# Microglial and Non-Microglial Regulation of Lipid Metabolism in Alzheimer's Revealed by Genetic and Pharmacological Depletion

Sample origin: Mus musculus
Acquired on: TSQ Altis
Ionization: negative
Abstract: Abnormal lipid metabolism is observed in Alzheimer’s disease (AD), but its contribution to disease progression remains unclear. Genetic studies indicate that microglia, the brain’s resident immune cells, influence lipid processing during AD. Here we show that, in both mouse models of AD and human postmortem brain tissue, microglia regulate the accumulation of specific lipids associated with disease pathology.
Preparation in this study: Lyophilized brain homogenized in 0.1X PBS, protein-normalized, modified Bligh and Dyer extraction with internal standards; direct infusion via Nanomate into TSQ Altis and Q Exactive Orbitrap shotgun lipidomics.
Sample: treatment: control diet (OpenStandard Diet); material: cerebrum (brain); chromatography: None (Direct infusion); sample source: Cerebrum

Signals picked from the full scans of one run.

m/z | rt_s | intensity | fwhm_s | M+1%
915.1 | 27 | 3.7e4 | 7 | -
980.8 | 27 | 3.5e4 | 5 | -
931.2 | 27 | 3.1e4 | 19 | -
822.5 | 28 | 8.1e4 | 5 | -
712.4 | 28 | 7.1e4 | 9 | 61
880.6 | 28 | 6.4e4 | 13 | -
681.6 | 28 | 6.1e4 | 6 | -
733.0 | 28 | 6.1e4 | 16 | -
644.0 | 28 | 6.1e4 | 26 | -
624.8 | 28 | 5.9e4 | 13 | -
714.8 | 28 | 5.8e4 | 5 | -
614.0 | 28 | 5.7e4 | 27 | -
843.6 | 28 | 5.5e4 | 9 | -
824.9 | 28 | 5.4e4 | 11 | -
660.7 | 28 | 5.2e4 | 13 | -
719.9 | 28 | 5.1e4 | 4 | -
718.5 | 28 | 5.1e4 | 20 | -
974.1 | 28 | 5.0e4 | 2 | -
609.5 | 28 | 4.9e4 | 8 | -
920.0 | 28 | 4.9e4 | 10 | -
783.5 | 28 | 4.9e4 | 14 | -
683.6 | 28 | 4.5e4 | 21 | -
989.6 | 28 | 4.4e4 | 5 | 67
643.4 | 28 | 4.4e4 | 6 | -
928.3 | 28 | 4.2e4 | 15 | 90
830.7 | 28 | 4.2e4 | 23 | -
922.7 | 28 | 4.1e4 | 6 | -
946.0 | 28 | 4.1e4 | 9 | -
995.0 | 28 | 3.3e4 | 10 | -
916.6 | 28 | 3.2e4 | 9 | -
612.8 | 29 | 8.4e4 | 10 | -
711.4 | 29 | 7.8e4 | 28 | -
670.7 | 29 | 7.3e4 | 15 | -
650.8 | 29 | 7.0e4 | 12 | -
634.8 | 29 | 6.8e4 | 10 | -
641.4 | 29 | 6.7e4 | 9 | -
942.5 | 29 | 6.4e4 | 10 | 85
741.5 | 29 | 6.3e4 | 9 | -
630.9 | 29 | 6.2e4 | 40 | -
785.0 | 29 | 6.0e4 | 17 | -
666.7 | 29 | 6.0e4 | 8 | -
730.3 | 29 | 5.8e4 | 8 | -
871.1 | 29 | 5.7e4 | 6 | -
691.9 | 29 | 5.6e4 | 13 | -
892.9 | 29 | 5.5e4 | 13 | -
636.0 | 29 | 5.5e4 | 14 | -
715.7 | 29 | 5.5e4 | 14 | -
984.4 | 29 | 5.3e4 | 27 | 82
622.4 | 29 | 5.1e4 | 10 | -
800.1 | 29 | 4.8e4 | 21 | -
932.1 | 29 | 4.7e4 | 13 | -
759.0 | 29 | 4.7e4 | 7 | -
707.5 | 29 | 4.6e4 | 10 | -
982.8 | 29 | 4.6e4 | 3 | -
703.2 | 29 | 4.6e4 | 14 | -
856.0 | 29 | 4.3e4 | 12 | -
935.6 | 29 | 4.1e4 | 13 | -
861.1 | 29 | 3.9e4 | 18 | -
897.9 | 29 | 3.2e4 | 7 | -
619.0 | 30 | 8.2e4 | 10 | -
627.8 | 30 | 7.3e4 | 14 | -
617.0 | 30 | 7.1e4 | 14 | -
607.8 | 30 | 7.0e4 | 16 | -
674.9 | 30 | 6.6e4 | 3 | 63
604.9 | 30 | 6.5e4 | 31 | -
611.8 | 30 | 6.5e4 | 18 | -
653.8 | 30 | 6.0e4 | 13 | -
731.5 | 30 | 6.0e4 | 26 | -
705.5 | 30 | 5.9e4 | 21 | -
812.2 | 30 | 5.9e4 | 11 | -
611.0 | 30 | 5.7e4 | 13 | -
606.7 | 30 | 5.6e4 | 6 | -
621.8 | 30 | 5.4e4 | 10 | -
655.0 | 30 | 5.4e4 | 9 | -
847.1 | 30 | 4.8e4 | 15 | -
617.8 | 30 | 4.8e4 | 26 | -
942.8 | 30 | 4.8e4 | 14 | -
642.1 | 30 | 4.7e4 | 11 | -
962.0 | 30 | 4.7e4 | 18 | -
909.4 | 30 | 4.7e4 | 19 | -
867.0 | 30 | 4.7e4 | 14 | -
803.0 | 30 | 4.6e4 | 7 | -
926.9 | 30 | 4.4e4 | 6 | -
800.7 | 30 | 4.3e4 | 4 | -
917.4 | 30 | 4.2e4 | 20 | -
996.0 | 30 | 4.0e4 | 3 | -
957.3 | 30 | 3.9e4 | 7 | -
933.8 | 30 | 3.8e4 | 6 | -
912.5 | 30 | 3.4e4 | 6 | 80
928.8 | 30 | 3.4e4 | 7 | -
678.4 | 30 | 1.7e5 | 21 | -
773.1 | 30 | 7.8e4 | 11 | -
865.0 | 30 | 7.6e4 | 14 | -
757.9 | 30 | 5.7e4 | 18 | -
656.9 | 30 | 5.0e4 | 13 | -
680.2 | 30 | 5.0e4 | 13 | -
642.9 | 30 | 4.9e4 | 11 | -
871.7 | 30 | 4.6e4 | 5 | -
991.7 | 30 | 3.4e4 | 27 | -
990.9 | 30 | 2.9e4 | 16 | -
892.1 | 30 | 2.8e4 | 9 | -
982.1 | 30 | 2.8e4 | 24 | -
754.6 | 31 | 1.2e5 | 7 | -
699.4 | 31 | 6.8e4 | 20 | -
842.7 | 31 | 6.2e4 | 9 | -
704.6 | 31 | 5.8e4 | 21 | -
860.7 | 31 | 4.6e4 | 11 | -
697.2 | 31 | 4.1e4 | 10 | -
950.9 | 31 | 3.9e4 | 14 | -
954.4 | 31 | 3.4e4 | 11 | -
602.0 | 32 | 6.6e4 | 16 | -
675.2 | 32 | 6.4e4 | 8 | -
691.1 | 32 | 6.1e4 | 10 | -
671.2 | 32 | 5.9e4 | 22 | -
664.6 | 32 | 5.4e4 | 12 | -
645.7 | 32 | 4.8e4 | 23 | -
667.8 | 32 | 4.7e4 | 8 | -
915.9 | 32 | 3.8e4 | 15 | -
903.9 | 32 | 3.1e4 | 13 | -
689.9 | 33 | 7.0e4 | 10 | -
731.1 | 33 | 6.8e4 | 13 | -
661.9 | 33 | 6.2e4 | 8 | -
863.8 | 33 | 5.8e4 | 18 | -
698.6 | 33 | 5.1e4 | 26 | -
637.3 | 33 | 4.9e4 | 6 | -
618.4 | 33 | 4.7e4 | 6 | -
968.1 | 33 | 4.6e4 | 4 | -
942.0 | 33 | 4.3e4 | 13 | -
951.9 | 33 | 3.9e4 | 6 | -
976.8 | 33 | 2.7e4 | 7 | -
659.2 | 34 | 7.9e4 | 15 | -
759.5 | 34 | 5.5e4 | 4 | -
761.6 | 34 | 5.3e4 | 6 | -
802.6 | 34 | 5.1e4 | 14 | -
976.2 | 34 | 3.5e4 | 27 | -
951.5 | 34 | 2.5e4 | 11 | -
980.6 | 34 | 2.5e4 | 4 | -
716.9 | 34 | 8.4e4 | 9 | -
821.7 | 34 | 7.1e4 | 22 | -
798.5 | 34 | 6.3e4 | 27 | -
734.0 | 34 | 5.8e4 | 10 | -
609.1 | 34 | 5.5e4 | 8 | -
645.1 | 34 | 5.3e4 | 5 | -
860.4 | 34 | 5.2e4 | 10 | -
698.1 | 34 | 4.7e4 | 14 | -
831.7 | 34 | 4.7e4 | 7 | -
843.4 | 34 | 4.3e4 | 8 | -
632.1 | 34 | 3.4e4 | 5 | -
944.9 | 34 | 3.3e4 | 13 | -
927.8 | 34 | 3.1e4 | 12 | -
948.1 | 34 | 2.9e4 | 15 | -
797.0 | 35 | 7.9e4 | 7 | -
818.6 | 35 | 7.1e4 | 22 | -
601.1 | 35 | 5.7e4 | 18 | -
861.6 | 35 | 5.4e4 | 15 | -
876.8 | 35 | 5.1e4 | 17 | -
603.4 | 35 | 4.9e4 | 15 | -
608.2 | 35 | 4.9e4 | 4 | -
817.7 | 35 | 4.5e4 | 29 | -
811.8 | 35 | 4.0e4 | 7 | -
995.4 | 35 | 3.3e4 | 6 | -
999.4 | 35 | 2.8e4 | 5 | -
623.5 | 36 | 6.6e4 | 6 | -
814.3 | 36 | 6.2e4 | 8 | -
716.1 | 36 | 5.9e4 | 8 | -
641.7 | 36 | 5.0e4 | 6 | -
740.0 | 36 | 5.0e4 | 9 | -
780.3 | 36 | 4.7e4 | 10 | -
640.9 | 36 | 4.6e4 | 22 | -
609.9 | 36 | 4.2e4 | 9 | -
933.4 | 36 | 2.8e4 | 4 | -
983.8 | 36 | 2.6e4 | 15 | -
797.6 | 37 | 8.7e4 | 16 | -
738.0 | 37 | 6.4e4 | 16 | -
615.2 | 37 | 5.9e4 | 6 | -
625.2 | 37 | 5.4e4 | 25 | -
820.9 | 37 | 5.0e4 | 7 | -
657.0 | 37 | 4.7e4 | 21 | -
706.0 | 37 | 4.6e4 | 5 | -
952.9 | 37 | 4.2e4 | 14 | -
827.6 | 37 | 3.3e4 | 10 | -
939.9 | 37 | 2.9e4 | 5 | -
946.5 | 37 | 2.6e4 | 8 | -
673.4 | 38 | 7.4e4 | 14 | -
786.5 | 38 | 7.4e4 | 27 | -
757.7 | 38 | 6.3e4 | 5 | -
820.4 | 38 | 6.1e4 | 20 | -
656.3 | 38 | 5.0e4 | 10 | -
605.1 | 38 | 4.8e4 | 7 | -
882.1 | 38 | 4.5e4 | 14 | -
871.2 | 38 | 4.2e4 | 8 | -
949.6 | 38 | 3.9e4 | 17 | -
943.8 | 38 | 2.8e4 | 3 | -
988.4 | 38 | 2.6e4 | 17 | -
946.9 | 38 | 2.6e4 | 13 | -
600.7 | 38 | 9.0e4 | 10 | -
717.4 | 38 | 6.0e4 | 10 | -
639.1 | 38 | 5.5e4 | 11 | -
655.4 | 38 | 5.1e4 | 18 | -
784.0 | 38 | 5.0e4 | 9 | -
626.3 | 38 | 4.6e4 | 14 | -
782.7 | 38 | 3.9e4 | 6 | -
802.3 | 38 | 3.9e4 | 7 | -
633.9 | 38 | 3.8e4 | 6 | -
972.5 | 38 | 3.2e4 | 10 | -
739.2 | 39 | 7.0e4 | 7 | -
735.1 | 39 | 6.6e4 | 17 | -
937.0 | 39 | 3.9e4 | 10 | -
829.2 | 39 | 3.7e4 | 11 | -
972.8 | 39 | 3.5e4 | 17 | -
905.1 | 39 | 3.4e4 | 2 | -
828.3 | 39 | 3.2e4 | 9 | -
945.4 | 39 | 3.0e4 | 13 | -
911.2 | 39 | 2.7e4 | 6 | -
658.9 | 40 | 6.1e4 | 7 | -
703.6 | 40 | 5.5e4 | 21 | -
737.8 | 40 | 5.0e4 | 7 | -
848.0 | 40 | 4.9e4 | 13 | -
698.4 | 40 | 4.7e4 | 7 | -
718.5 | 40 | 4.6e4 | 16 | -
661.7 | 40 | 4.3e4 | 11 | -
983.3 | 40 | 3.5e4 | 13 | -
912.1 | 40 | 3.0e4 | 6 | 83
904.3 | 40 | 2.9e4 | 5 | -
998.3 | 40 | 2.9e4 | 8 | 71
993.8 | 40 | 2.9e4 | 6 | -
762.1 | 41 | 8.9e4 | 5 | -
769.2 | 41 | 6.7e4 | 5 | -
627.2 | 41 | 4.8e4 | 4 | -
628.8 | 41 | 4.5e4 | 9 | -
929.4 | 41 | 4.1e4 | 10 | 82
941.1 | 41 | 4.0e4 | 5 | -
957.8 | 41 | 3.1e4 | 7 | -
875.8 | 41 | 3.1e4 | 21 | -
940.2 | 41 | 3.0e4 | 6 | -
663.0 | 42 | 5.7e4 | 23 | -
816.2 | 42 | 5.3e4 | 7 | -
669.1 | 42 | 5.2e4 | 3 | -
714.6 | 42 | 5.0e4 | 14 | -
812.9 | 42 | 4.2e4 | 6 | -
802.7 | 42 | 4.0e4 | 10 | -
965.5 | 42 | 3.7e4 | 10 | -
925.9 | 42 | 3.3e4 | 25 | -
622.6 | 42 | 3.3e4 | 9 | -
913.7 | 42 | 3.0e4 | 6 | -
990.3 | 42 | 2.8e4 | 10 | -
921.6 | 42 | 2.5e4 | 9 | -
985.2 | 42 | 2.2e4 | 8 | -
675.3 | 42 | 6.4e4 | 14 | -
862.1 | 42 | 6.3e4 | 3 | -
623.0 | 42 | 6.0e4 | 15 | -
679.8 | 42 | 5.6e4 | 14 | -
826.2 | 42 | 4.8e4 | 22 | -
955.4 | 42 | 3.8e4 | 32 | -
936.0 | 42 | 3.6e4 | 11 | -
981.6 | 42 | 3.0e4 | 8 | -
976.6 | 42 | 2.2e4 | 4 | -
894.3 | 42 | 1.9e4 | 4 | -
917.1 | 42 | 1.9e4 | 9 | -
685.6 | 43 | 7.7e4 | 11 | -
786.9 | 43 | 6.3e4 | 4 | -
815.6 | 43 | 4.6e4 | 9 | -
925.4 | 43 | 4.2e4 | 6 | -
942.6 | 43 | 3.9e4 | 7 | 89
971.5 | 43 | 3.6e4 | 13 | -
609.6 | 43 | 3.6e4 | 6 | -
989.9 | 43 | 3.4e4 | 16 | -
997.4 | 43 | 2.6e4 | 9 | -
717.7 | 44 | 5.8e4 | 6 | -
783.3 | 44 | 5.8e4 | 20 | -
620.7 | 44 | 4.8e4 | 5 | -
668.1 | 44 | 4.5e4 | 6 | -
830.4 | 44 | 4.3e4 | 13 | -
781.4 | 44 | 3.7e4 | 6 | -
980.9 | 44 | 3.5e4 | 6 | -
870.9 | 44 | 2.8e4 | 9 | -
797.8 | 45 | 7.0e4 | 5 | -
892.6 | 45 | 5.7e4 | 15 | 48
694.0 | 45 | 5.3e4 | 6 | -
808.1 | 45 | 5.1e4 | 6 | -
822.0 | 45 | 5.1e4 | 5 | -
626.9 | 45 | 4.4e4 | 4 | -
696.5 | 45 | 3.8e4 | 14 | -
911.7 | 45 | 3.6e4 | 12 | -
713.5 | 45 | 3.6e4 | 12 | -
859.8 | 45 | 3.3e4 | 6 | -
758.6 | 46 | 5.6e4 | 10 | -
668.8 | 46 | 4.6e4 | 14 | -
881.2 | 46 | 4.1e4 | 9 | -
931.2 | 46 | 3.7e4 | 9 | -
636.4 | 46 | 3.6e4 | 7 | -
618.6 | 46 | 3.1e4 | 5 | -
895.2 | 46 | 3.0e4 | 6 | -
984.2 | 46 | 2.8e4 | 9 | -
993.4 | 46 | 2.7e4 | 5 | -
603.6 | 47 | 5.8e4 | 8 | -
807.1 | 47 | 5.4e4 | 11 | -
852.0 | 47 | 3.7e4 | 18 | -
873.2 | 47 | 3.4e4 | 6 | -
844.0 | 47 | 2.9e4 | 3 | -
989.3 | 47 | 2.8e4 | 18 | -
980.2 | 47 | 2.6e4 | 12 | -
634.2 | 47 | 5.1e4 | 26 | -
632.9 | 47 | 4.9e4 | 6 | -
906.2 | 47 | 4.9e4 | 3 | -
760.1 | 47 | 4.9e4 | 10 | -
721.0 | 47 | 4.9e4 | 12 | -
629.0 | 47 | 3.9e4 | 10 | -
858.4 | 47 | 3.6e4 | 6 | -
642.4 | 47 | 3.6e4 | 4 | -
872.1 | 47 | 3.4e4 | 7 | -
829.6 | 47 | 3.3e4 | 5 | -
905.2 | 47 | 2.2e4 | 9 | -
887.5 | 48 | 6.7e4 | 28 | -
673.4 | 48 | 6.1e4 | 16 | -
769.5 | 48 | 6.1e4 | 11 | -
741.7 | 48 | 5.6e4 | 7 | -
608.9 | 48 | 5.2e4 | 14 | -
846.3 | 48 | 5.0e4 | 12 | -
819.1 | 48 | 4.1e4 | 6 | -
819.9 | 48 | 4.0e4 | 5 | -
828.1 | 48 | 3.0e4 | 10 | -
760.9 | 49 | 5.9e4 | 10 | -
615.9 | 49 | 4.7e4 | 7 | -
665.9 | 49 | 4.0e4 | 8 | -
924.0 | 49 | 3.6e4 | 18 | -
923.0 | 49 | 3.4e4 | 6 | -
734.5 | 49 | 3.4e4 | 11 | -
667.5 | 49 | 3.1e4 | 9 | -
942.0 | 49 | 3.1e4 | 5 | -
999.6 | 49 | 1.9e4 | 5 | -
797.5 | 50 | 6.4e4 | 8 | -
741.2 | 50 | 5.8e4 | 18 | -
669.4 | 50 | 3.4e4 | 6 | -
659.1 | 50 | 3.3e4 | 5 | -
958.0 | 50 | 3.2e4 | 10 | -
963.4 | 50 | 3.0e4 | 5 | -
638.6 | 50 | 3.0e4 | 6 | -
952.4 | 50 | 2.8e4 | 5 | -
914.1 | 50 | 2.5e4 | 3 | -
972.6 | 50 | 2.0e4 | 4 | -
665.6 | 51 | 6.1e4 | 5 | -
743.8 | 51 | 5.1e4 | 10 | -
997.7 | 51 | 4.0e4 | 4 | -
919.7 | 51 | 4.0e4 | 5 | -
908.3 | 51 | 3.6e4 | 4 | -
829.2 | 51 | 2.8e4 | 5 | -
692.9 | 51 | 6.9e4 | 2 | -
704.5 | 51 | 4.9e4 | 6 | -
785.5 | 51 | 4.2e4 | 5 | -
632.5 | 51 | 4.0e4 | 13 | -
720.5 | 51 | 3.9e4 | 5 | -
617.8 | 51 | 3.9e4 | 6 | -
871.8 | 51 | 3.7e4 | 8 | -
933.8 | 51 | 3.3e4 | 14 | -
893.8 | 51 | 2.9e4 | 7 | -
951.6 | 51 | 2.8e4 | 8 | -
922.0 | 51 | 2.2e4 | 8 | -
638.2 | 52 | 4.6e4 | 19 | -
862.2 | 52 | 4.5e4 | 6 | -
958.7 | 52 | 3.4e4 | 10 | -
959.3 | 52 | 2.6e4 | 10 | -
978.9 | 52 | 2.3e4 | 6 | -
773.9 | 53 | 6.3e4 | 6 | -
771.7 | 53 | 6.1e4 | 6 | -
637.1 | 53 | 5.0e4 | 29 | -
612.6 | 53 | 4.2e4 | 6 | -
820.3 | 53 | 3.8e4 | 5 | -
968.4 | 53 | 2.5e4 | 10 | -
966.1 | 53 | 2.4e4 | 4 | -
918.3 | 53 | 2.1e4 | 8 | -
674.7 | 54 | 5.6e4 | 6 | -
788.0 | 54 | 5.4e4 | 7 | -
901.1 | 54 | 3.9e4 | 3 | -
800.7 | 54 | 3.8e4 | 14 | -
697.4 | 54 | 3.8e4 | 14 | -
986.1 | 54 | 2.1e4 | 7 | -
675.6 | 55 | 5.5e4 | 6 | -
825.8 | 55 | 4.4e4 | 5 | -
857.9 | 55 | 3.4e4 | 6 | -
991.7 | 55 | 3.2e4 | 8 | -
996.1 | 55 | 3.1e4 | 6 | 83
895.6 | 55 | 2.8e4 | 10 | -
681.7 | 55 | 6.3e4 | 6 | -
634.0 | 55 | 4.4e4 | 6 | -
945.3 | 55 | 3.4e4 | 6 | 77
897.8 | 55 | 2.9e4 | 3 | -
921.1 | 55 | 2.3e4 | 5 | -
992.4 | 56 | 3.5e4 | 4 | -
869.0 | 57 | 3.3e4 | 14 | -
952.6 | 58 | 4.7e4 | 9 | -
907.6 | 58 | 4.5e4 | 9 | -
644.7 | 58 | 4.2e4 | 6 | -
935.4 | 58 | 2.6e4 | 11 | -
